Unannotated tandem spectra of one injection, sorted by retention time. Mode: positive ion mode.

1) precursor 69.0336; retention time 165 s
mz	RA
69.0336	1.000
53.0025	0.111

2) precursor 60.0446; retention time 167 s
mz	RA
60.0447	1.000
60.0528	0.542
60.0810	0.305

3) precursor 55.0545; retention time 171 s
mz	RA
55.0545	1.000
53.0389	0.389
53.0026	0.152
51.0233	0.018

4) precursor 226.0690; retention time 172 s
mz	RA
84.0444	1.000
226.0670	0.684
148.0368	0.163
181.0602	0.072

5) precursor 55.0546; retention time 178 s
mz	RA
55.0546	1.000
53.0390	0.351
53.0025	0.142

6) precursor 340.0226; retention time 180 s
mz	RA
317.0061	1.000
286.9958	0.781
298.9960	0.620
173.9850	0.314
227.0107	0.307
245.0218	0.287
312.0023	0.250
255.0067	0.240
155.9745	0.218
273.0160	0.166
335.0172	0.123
197.0000	0.085
244.0140	0.068
322.0138	0.065
224.9950	0.053
285.0583	0.052
83.9920	0.050
87.9007	0.042

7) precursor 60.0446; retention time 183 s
mz	RA
60.0447	1.000
60.0528	0.506
60.0811	0.338

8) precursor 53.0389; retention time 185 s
mz	RA
53.0389	1.000
51.0233	0.065
50.0154	0.026

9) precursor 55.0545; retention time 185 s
mz	RA
55.0546	1.000
53.0389	0.381
53.0025	0.146
51.0233	0.016

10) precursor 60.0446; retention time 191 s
mz	RA
60.0447	1.000
54.0059	0.009

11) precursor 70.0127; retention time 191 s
mz	RA
56.9651	1.000
67.5099	0.211
58.5048	0.046

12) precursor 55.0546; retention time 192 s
mz	RA
55.0546	1.000
53.0390	0.359
53.0026	0.168
51.0233	0.017

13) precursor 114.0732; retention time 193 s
mz	RA
72.9372	1.000
90.9477	0.660
91.0573	0.282
108.9582	0.174
72.0808	0.068
73.0469	0.065
86.0712	0.049

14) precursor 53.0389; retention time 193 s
mz	RA
53.0389	1.000
51.0233	0.074
50.0155	0.032

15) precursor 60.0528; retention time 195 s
mz	RA
60.0527	1.000
54.0060	0.009

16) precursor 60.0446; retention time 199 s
mz	RA
60.0447	1.000
54.0059	0.008

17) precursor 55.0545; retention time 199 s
mz	RA
55.0546	1.000
53.0389	0.333
53.0026	0.150

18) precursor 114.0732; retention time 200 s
mz	RA
72.9371	1.000
90.9476	0.637
91.0573	0.261
108.9583	0.161
72.0809	0.056
73.0468	0.054
86.0712	0.050

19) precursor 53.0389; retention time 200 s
mz	RA
53.0389	1.000
51.0233	0.082
50.0155	0.022

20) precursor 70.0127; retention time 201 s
mz	RA
56.9651	1.000
67.5099	0.213

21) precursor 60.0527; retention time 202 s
mz	RA
60.0528	1.000
54.0060	0.015

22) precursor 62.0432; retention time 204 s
mz	RA
62.0432	1.000
59.5212	0.063
55.3464	0.023

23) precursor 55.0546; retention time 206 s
mz	RA
55.0546	1.000
53.0389	0.365
53.0026	0.135
51.0234	0.016

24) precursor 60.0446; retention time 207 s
mz	RA
60.0446	1.000
54.0058	0.006

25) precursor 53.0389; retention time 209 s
mz	RA
53.0389	1.000
51.0233	0.076
50.0155	0.031

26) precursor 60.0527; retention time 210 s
mz	RA
60.0447	1.000
60.0527	0.792
60.0810	0.550
59.9613	0.009

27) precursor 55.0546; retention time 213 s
mz	RA
55.0546	1.000
53.0389	0.339
53.0026	0.138
51.0232	0.018

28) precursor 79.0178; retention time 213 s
mz	RA
56.9651	1.000
67.5100	0.278
76.5152	0.262
53.0026	0.157
53.0390	0.101
55.0182	0.070
60.9867	0.055
61.0398	0.052
79.0212	0.046

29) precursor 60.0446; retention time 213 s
mz	RA
60.0447	1.000
60.0528	0.774
60.0810	0.475
59.9306	0.006

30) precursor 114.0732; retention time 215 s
mz	RA
72.9371	1.000
90.9477	0.603
91.0573	0.262
108.9582	0.171
73.0468	0.062
72.0808	0.052
86.0713	0.044

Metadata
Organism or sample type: Homo sapiens
This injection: material: meconium; method: LC-MS/MS positive, data-dependent MS2 setting IE0
Data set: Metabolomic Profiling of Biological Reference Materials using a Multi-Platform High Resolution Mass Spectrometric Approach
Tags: Metabolomics, Biofluid
Accession: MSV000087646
